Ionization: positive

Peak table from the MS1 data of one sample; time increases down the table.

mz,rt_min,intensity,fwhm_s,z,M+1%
141.961,9.57,4.1e1,14,-,-
115.964,9.58,2.5e1,27,-,-
110.016,9.59,2.1e1,4,-,-
111.519,9.60,2.2e1,8,-,-
154.993,9.61,2.5e1,4,-,-
128.954,9.64,4.1e1,10,-,-
194.122,9.67,2.3e1,6,-,-
194.118,9.67,2.9e1,6,-,-
186.960,9.68,3.6e1,10,-,-
139.989,9.69,2.3e1,6,-,-
141.960,9.70,3.8e1,8,-,-
275.201,9.72,4.9e1,5,-,-
293.213,9.73,3.3e1,7,-,-
943.905,9.76,2.7e1,5,-,-
141.963,9.79,5.5e1,7,-,-
1191.378,9.79,2.9e1,10,2,81
953.296,9.79,2.8e1,11,-,-
1179.126,9.79,2.5e1,8,2,144
139.990,9.79,2.2e1,3,-,-
944.102,9.80,2.7e1,7,-,-
1191.119,9.80,2.6e1,6,2,102
953.093,9.80,2.4e1,10,-,-
944.500,9.81,2.9e1,4,-,-
943.699,9.81,2.5e1,10,-,-
1180.123,9.81,2.1e1,3,-,-
1179.371,9.83,3.7e1,10,2,84
953.501,9.83,3.0e1,11,-,-
944.304,9.83,2.4e1,9,1,17
110.020,9.83,2.3e1,6,-,-
139.986,9.87,2.8e1,7,-,-
333.205,9.87,2.5e1,4,-,-
139.990,9.90,2.5e1,15,-,-
141.957,9.91,2.5e1,4,-,-
111.520,9.92,2.3e1,7,-,-
186.960,9.96,3.6e1,6,-,-
113.965,9.99,5.7e1,59,-,-
141.962,9.99,4.1e1,8,-,-
115.965,10.00,2.1e1,29,-,-
461.274,10.05,4.5e1,7,-,-
446.253,10.06,6.4e1,7,-,-
437.189,10.06,5.6e1,4,-,-
318.303,10.07,6.3e1,4,-,-
318.299,10.11,4.7e1,8,1,32
143.960,10.15,2.2e1,6,-,-
184.984,10.15,2.1e1,4,-,-
186.959,10.20,4.6e1,7,-,-
337.233,10.21,7.0e1,8,-,-
110.018,10.21,3.2e1,14,-,-
337.236,10.23,7.1e1,6,-,-
277.219,10.24,2.9e1,8,-,-
360.308,10.29,5.2e1,6,-,-
673.310,10.29,4.3e1,3,1,29
366.144,10.30,8.1e1,9,-,-
515.320,10.30,7.7e1,9,-,-
346.297,10.30,3.8e1,12,-,-
1375.721,10.31,7.7e1,4,-,-
1042.515,10.31,3.0e1,8,-,-
279.229,10.31,2.8e1,5,-,-
1377.741,10.31,2.4e1,3,-,-
1043.507,10.32,4.5e1,6,2,95
262.223,10.32,4.2e1,5,-,-
568.233,10.32,3.4e1,7,-,-
575.274,10.32,3.1e1,3,-,-
415.207,10.32,2.7e1,7,-,-
707.819,10.32,2.1e1,3,-,-
706.328,10.33,8.6e1,8,2,71
733.294,10.33,4.8e1,10,-,-
336.258,10.33,4.4e1,7,-,-
678.378,10.33,4.2e1,6,-,-
499.308,10.33,3.2e1,8,-,-
703.346,10.33,2.4e1,5,-,-
674.302,10.33,2.2e1,3,-,-
735.292,10.33,2.2e1,7,-,-
368.145,10.34,6.9e1,5,2,50
355.272,10.34,3.2e1,8,-,-
1407.667,10.34,2.2e1,8,-,-
1376.718,10.35,6.2e1,6,-,-
696.392,10.35,4.8e1,8,-,-
722.422,10.35,2.7e1,7,-,-
309.209,10.35,2.5e1,8,-,-
728.287,10.35,2.4e1,6,-,-
368.140,10.36,6.7e1,3,1,27
571.242,10.36,5.1e1,9,-,-
707.323,10.36,4.6e1,7,-,-
661.366,10.36,3.3e1,7,-,-
516.326,10.36,2.5e1,6,-,-
730.780,10.36,2.3e1,4,-,-
243.211,10.37,4.2e1,8,-,-
569.235,10.37,3.9e1,8,-,-
366.649,10.37,3.1e1,4,-,-
1043.015,10.37,2.8e1,3,-,-
186.962,10.38,3.5e1,5,-,-
474.246,10.40,2.6e1,6,-,-
184.988,10.41,2.1e1,9,-,-
141.963,10.43,3.7e1,7,-,-
139.991,10.44,2.8e1,17,-,-
130.968,10.44,3.1e1,10,-,-
115.967,10.45,2.3e1,4,-,-
335.248,10.47,8.4e1,4,-,-
128.951,10.47,4.1e1,11,-,-
